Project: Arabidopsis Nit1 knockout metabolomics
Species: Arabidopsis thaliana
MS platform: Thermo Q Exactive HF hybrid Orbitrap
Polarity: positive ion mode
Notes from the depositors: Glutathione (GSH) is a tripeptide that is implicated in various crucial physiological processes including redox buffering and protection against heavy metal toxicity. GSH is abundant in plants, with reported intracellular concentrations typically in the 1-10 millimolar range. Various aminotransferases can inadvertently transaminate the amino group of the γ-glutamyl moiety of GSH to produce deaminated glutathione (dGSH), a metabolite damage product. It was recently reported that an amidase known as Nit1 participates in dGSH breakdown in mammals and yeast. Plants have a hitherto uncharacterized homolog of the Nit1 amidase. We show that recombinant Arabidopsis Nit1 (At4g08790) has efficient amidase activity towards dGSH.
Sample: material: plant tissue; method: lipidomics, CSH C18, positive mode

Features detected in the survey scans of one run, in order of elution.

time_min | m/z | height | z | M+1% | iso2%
4.19 | 261.2217 | 5.1e5 | - | - | -
4.20 | 793.5590 | 4.4e6 | - | - | -
4.20 | 836.6268 | 1.5e6 | 1 | 57 | -
4.20 | 146.8676 | 9.6e5 | - | - | -
4.20 | 772.5472 | 5.5e5 | - | - | -
4.20 | 191.8895 | 3.3e6 | - | - | -
4.20 | 146.8640 | 1.5e6 | - | - | -
4.20 | 808.5572 | 8.8e5 | - | - | -
4.20 | 233.1902 | 6.8e5 | - | - | -
4.21 | 337.2739 | 5.3e6 | 1 | 29 | -
4.21 | 307.2271 | 3.8e6 | - | - | -
4.21 | 766.9183 | 7.5e5 | - | - | -
4.22 | 547.4721 | 2.1e6 | - | - | -
4.22 | 736.5136 | 1.3e6 | - | - | -
4.23 | 124.9999 | 1.1e6 | - | - | -
4.24 | 802.5339 | 5.0e6 | 1 | 43 | -
4.24 | 304.2113 | 2.1e6 | - | - | -
4.24 | 439.3788 | 2.1e6 | - | - | -
4.24 | 195.8877 | 5.8e5 | - | - | -
4.25 | 257.2112 | 4.3e6 | - | - | -
4.25 | 780.9508 | 2.6e6 | - | - | -
4.25 | 232.1199 | 1.3e6 | - | - | -
4.25 | 184.0735 | 4.2e6 | - | - | -
4.26 | 686.4763 | 4.2e6 | 1 | 42 | -
4.26 | 239.1535 | 1.7e6 | - | - | -
4.26 | 239.4046 | 8.9e5 | - | - | -
4.28 | 739.5099 | 2.4e6 | - | - | -
4.28 | 429.3731 | 3.4e6 | 1 | 17 | -
4.28 | 261.2214 | 1.6e6 | - | - | -
4.28 | 925.5318 | 1.5e6 | - | - | -
4.28 | 549.4883 | 4.9e5 | - | - | -
4.29 | 819.5721 | 3.3e6 | - | - | -
4.29 | 497.3109 | 1.7e6 | - | - | -
4.30 | 630.5090 | 5.0e6 | 1 | 32 | -
4.30 | 337.2743 | 4.9e6 | 1 | 13 | -
4.30 | 451.3574 | 4.6e6 | - | - | -
4.30 | 153.3677 | 4.6e6 | - | - | -
4.30 | 333.2424 | 4.5e6 | - | - | -
4.30 | 757.5249 | 4.4e6 | - | - | -
4.30 | 153.3717 | 2.9e6 | - | - | -
4.30 | 503.3734 | 2.2e6 | - | - | -
4.30 | 862.6408 | 2.1e6 | 1 | 59 | -
4.30 | 153.6187 | 1.8e6 | - | - | -
4.30 | 543.4054 | 1.6e6 | - | - | -
4.30 | 128.0621 | 1.4e6 | - | - | -
4.30 | 153.6223 | 1.4e6 | - | - | -
4.30 | 353.2687 | 1.4e6 | - | - | -
4.30 | 822.6002 | 1.3e6 | - | - | -
4.30 | 198.8897 | 6.7e5 | - | - | -
4.30 | 215.0876 | 6.5e5 | - | - | -
4.30 | 786.4629 | 7.3e5 | - | - | -
4.31 | 517.3893 | 1.3e6 | - | - | -
4.32 | 417.3156 | 1.9e6 | 1 | 29 | -
4.32 | 143.3728 | 1.3e6 | - | - | -
4.32 | 190.8845 | 6.3e5 | - | - | -
4.32 | 143.3693 | 1.9e6 | - | - | -
4.33 | 425.8015 | 4.3e6 | 2 | 53 | -
4.34 | 767.4848 | 2.2e6 | 1 | 31 | -
4.34 | 190.6286 | 2.2e6 | - | - | -
4.34 | 190.6340 | 1.5e6 | - | - | -
4.34 | 190.8796 | 8.7e5 | - | - | -
4.34 | 465.2621 | 6.3e5 | - | - | -
4.34 | 143.6235 | 6.3e5 | - | - | -
4.34 | 790.5624 | 3.0e6 | 1 | 51 | -
4.34 | 918.6154 | 1.7e6 | - | - | -
4.34 | 556.4576 | 1.4e6 | 1 | 28 | -
4.34 | 143.8733 | 8.9e5 | - | - | -
4.34 | 213.1364 | 8.5e5 | - | - | -
4.34 | 143.8766 | 5.8e5 | - | - | -
4.35 | 416.3892 | 1.8e6 | 1 | 23 | -
4.35 | 214.1015 | 1.2e6 | - | - | -
4.35 | 236.0741 | 9.1e5 | - | - | -
4.35 | 304.2132 | 7.8e5 | - | - | -
4.36 | 141.0006 | 4.0e6 | - | - | -
4.36 | 232.1198 | 1.2e6 | - | - | -
4.36 | 217.0890 | 1.1e6 | - | - | -
4.36 | 160.0228 | 7.4e5 | - | - | -
4.36 | 447.3475 | 1.3e6 | - | - | -
4.36 | 857.5164 | 6.7e5 | - | - | -
4.37 | 641.5148 | 5.0e6 | 1 | 46 | -
4.37 | 184.6288 | 4.3e6 | - | - | -
4.37 | 597.4880 | 3.7e6 | 1 | 32 | -
4.37 | 184.8742 | 2.8e6 | - | - | -
4.37 | 774.5644 | 2.0e6 | 1 | 62 | -
4.37 | 184.8795 | 1.8e6 | - | - | -
4.37 | 862.5710 | 1.0e6 | - | - | -
4.37 | 569.4356 | 9.2e5 | - | - | -
4.37 | 185.1251 | 6.8e5 | - | - | -
4.37 | 445.3680 | 6.2e5 | - | - | -
4.37 | 858.5180 | 5.9e5 | - | - | -
4.37 | 601.4255 | 5.9e5 | - | - | -
4.37 | 903.5654 | 5.8e5 | - | - | -
4.37 | 747.6069 | 5.2e5 | - | - | -
4.39 | 716.5684 | 3.4e6 | 1 | 46 | 12
4.39 | 760.4880 | 2.2e6 | 1 | 45 | -
4.39 | 549.4883 | 1.4e6 | - | - | -
4.39 | 820.5563 | 5.6e5 | 1 | 31 | -
4.39 | 790.5388 | 4.8e5 | - | - | -
4.40 | 944.6316 | 1.6e6 | 1 | 56 | -
4.40 | 925.5335 | 1.4e6 | 1 | 70 | 47
